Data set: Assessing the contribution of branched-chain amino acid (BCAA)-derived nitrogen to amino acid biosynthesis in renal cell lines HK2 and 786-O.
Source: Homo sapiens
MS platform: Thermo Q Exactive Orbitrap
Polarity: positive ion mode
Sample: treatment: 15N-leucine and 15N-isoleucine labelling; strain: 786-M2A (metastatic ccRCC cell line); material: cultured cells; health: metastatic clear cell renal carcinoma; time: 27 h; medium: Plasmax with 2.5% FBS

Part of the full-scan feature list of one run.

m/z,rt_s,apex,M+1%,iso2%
468.388,593,2.0e5,-,-
134.083,593,1.9e5,-,-
220.181,593,1.8e5,-,-
350.325,593,1.7e5,-,-
405.198,593,1.7e5,-,-
93.044,593,1.7e5,-,-
217.129,593,1.6e5,-,-
202.921,594,1.5e5,-,-
165.113,594,1.5e5,-,-
236.149,594,1.4e5,-,-
237.195,594,1.3e5,-,-
157.073,596,6.2e5,-,-
240.141,596,5.4e5,-,-
122.081,596,2.0e5,-,-
99.055,597,2.5e5,-,-
263.073,597,2.2e5,-,-
375.197,597,1.7e5,-,-
94.065,597,1.5e5,-,-
257.999,597,1.1e5,-,-
156.129,597,8.5e4,-,-
130.064,598,3.2e5,-,-
112.087,598,1.9e5,-,-
164.136,598,1.7e5,-,-
452.393,598,1.5e5,-,-
130.033,599,2.4e5,-,-
106.086,599,2.4e5,-,-
117.091,599,2.0e5,-,-
240.170,599,1.6e5,-,-
97.039,599,1.6e5,-,-
150.037,599,9.4e4,-,-
130.044,601,6.2e5,-,-
146.092,601,2.5e5,-,-
170.096,601,9.2e4,-,-
383.216,601,8.7e4,-,-
88.075,602,8.1e5,-,-
147.027,602,3.3e5,-,-
125.071,602,2.4e5,-,-
130.009,602,2.2e5,-,-
87.055,602,1.6e5,-,-
125.090,602,1.3e5,-,-
147.068,603,4.6e5,-,-
151.096,603,3.2e5,-,-
129.138,603,2.9e5,-,-
147.090,603,2.5e5,-,-
147.053,603,1.9e5,-,-
570.455,603,1.7e5,-,-
115.075,603,1.7e5,-,-
155.046,603,1.6e5,-,-
448.141,604,7.4e5,-,-
102.055,604,6.0e5,-,-
402.127,604,5.4e5,-,-
359.090,604,3.8e5,-,-
527.141,604,2.4e5,-,-
337.108,604,1.9e5,-,-
496.419,604,1.6e5,-,-
325.153,604,9.4e4,-,-
151.047,606,1.2e6,-,-
445.163,606,6.8e5,-,-
132.092,606,5.5e5,-,-
320.242,606,2.4e5,-,-
317.192,606,2.0e5,-,-
245.149,606,1.7e5,-,-
132.096,606,1.6e5,-,-
258.153,606,1.5e5,-,-
112.039,606,1.4e5,-,-
135.101,607,1.1e6,-,-
191.040,607,1.0e6,-,-
155.042,607,6.8e5,-,-
358.163,607,5.9e5,-,-
152.031,607,5.9e5,-,-
185.032,607,4.6e5,-,-
380.145,607,4.3e5,-,-
213.021,607,2.8e5,-,-
424.362,607,2.0e5,-,-
380.336,607,1.8e5,-,-
427.153,607,1.7e5,-,-
348.027,607,1.6e5,-,-
157.083,607,1.1e5,-,-
253.014,607,1.0e5,-,-
434.126,607,9.5e4,-,-
315.127,607,9.5e4,-,-
130.045,608,5.7e5,-,-
147.093,608,5.6e5,-,-
147.063,608,2.2e5,-,-
193.058,608,1.3e5,-,-
306.245,609,1.7e5,-,-
432.067,609,1.6e5,-,-
82.052,609,1.6e5,-,-
98.984,611,7.4e5,-,-
132.054,611,4.4e5,-,-
132.101,611,3.2e5,-,-
130.086,611,3.1e5,-,-
132.119,611,3.1e5,-,-
132.056,611,2.2e5,-,-
610.181,611,1.9e5,-,-
134.057,611,1.9e5,-,-
129.127,611,1.6e5,-,-
141.091,611,1.5e5,-,-
128.107,611,1.4e5,-,-
329.014,611,9.3e4,-,-
344.033,612,2.8e5,-,-
177.024,612,1.9e5,-,-
231.032,612,1.1e5,-,-
405.208,613,1.1e6,-,-
251.069,613,2.8e5,-,-
234.917,613,2.7e5,-,-
107.070,613,2.5e5,-,-
139.050,613,1.7e5,-,-
138.066,613,1.2e5,-,-
388.111,613,1.2e5,-,-
540.445,613,1.1e5,-,-
172.116,614,8.0e5,-,-
237.910,614,2.7e5,-,-
127.086,614,2.0e5,-,-
108.080,614,1.8e5,-,-
538.161,614,1.7e5,-,-
198.185,614,1.7e5,-,-
257.149,614,1.5e5,-,-
157.097,614,1.3e5,-,-
145.979,614,1.3e5,-,-
304.298,614,1.1e5,-,-
87.044,616,9.1e5,-,-
180.044,616,3.9e5,-,-
332.184,616,3.6e5,-,-
136.061,616,3.0e5,-,-
234.133,616,2.5e5,-,-
537.164,616,2.1e5,-,-
116.107,616,1.4e5,-,-
212.080,616,1.3e5,-,-
236.149,616,1.2e5,-,-
158.173,616,1.1e5,-,-
94.065,616,1.1e5,-,-
256.174,616,9.4e4,-,-
376.268,616,8.6e4,-,-
225.134,616,8.5e4,-,-
614.481,616,8.4e4,-,-
128.953,617,8.7e5,-,-
98.983,617,5.6e5,-,-
253.179,617,2.2e5,-,-
310.234,617,2.0e5,-,-
335.156,617,1.9e5,-,-
251.175,617,1.8e5,-,-
105.953,617,1.6e5,-,-
400.243,617,1.6e5,-,-
217.154,617,9.9e4,-,-
211.169,617,8.4e4,-,-
123.040,618,2.6e5,-,-
166.097,618,2.2e5,-,-
172.096,618,2.1e5,-,-
309.202,618,1.9e5,-,-
418.051,618,1.8e5,-,-
244.117,618,1.8e5,-,-
242.157,618,1.8e5,-,-
416.054,618,1.7e5,-,-
131.081,618,1.4e5,-,-
392.286,618,1.4e5,-,-
190.049,618,1.4e5,-,-
264.158,618,1.4e5,-,-
168.946,618,1.3e5,-,-
141.138,618,1.2e5,-,-
220.169,618,1.1e5,-,-
205.085,618,1.0e5,-,-
274.909,618,9.8e4,-,-
179.127,618,9.0e4,-,-
199.179,618,9.0e4,-,-
193.143,619,3.9e5,-,-
280.164,619,1.6e5,-,-
164.136,619,1.6e5,-,-
112.112,619,1.3e5,-,-
512.414,619,1.3e5,-,-
103.086,619,1.2e5,-,-
210.169,619,9.9e4,-,-
177.112,619,8.5e4,-,-
88.050,619,8.3e4,-,-
276.195,621,6.1e5,21,-
128.070,621,2.4e5,-,-
163.053,621,1.8e5,-,-
406.211,621,1.6e5,-,-
202.921,621,1.4e5,-,-
190.118,621,1.4e5,-,-
328.185,621,1.4e5,-,-
430.070,621,1.2e5,-,-
198.112,621,1.1e5,-,-
306.253,621,1.1e5,-,-
133.085,621,1.1e5,-,-
220.177,621,1.1e5,-,-
172.133,621,1.0e5,-,-
143.106,621,9.8e4,-,-
176.091,621,9.8e4,-,-
385.316,621,9.7e4,-,-
79.021,621,9.7e4,-,-
156.101,621,8.4e4,-,-
333.188,621,8.2e4,-,-
235.912,622,1.1e6,-,-
88.075,622,7.5e5,-,-
105.067,622,3.1e5,-,-
132.071,622,2.7e5,-,-
122.081,622,1.8e5,-,-
125.107,622,1.7e5,-,-
298.096,622,1.6e5,-,-
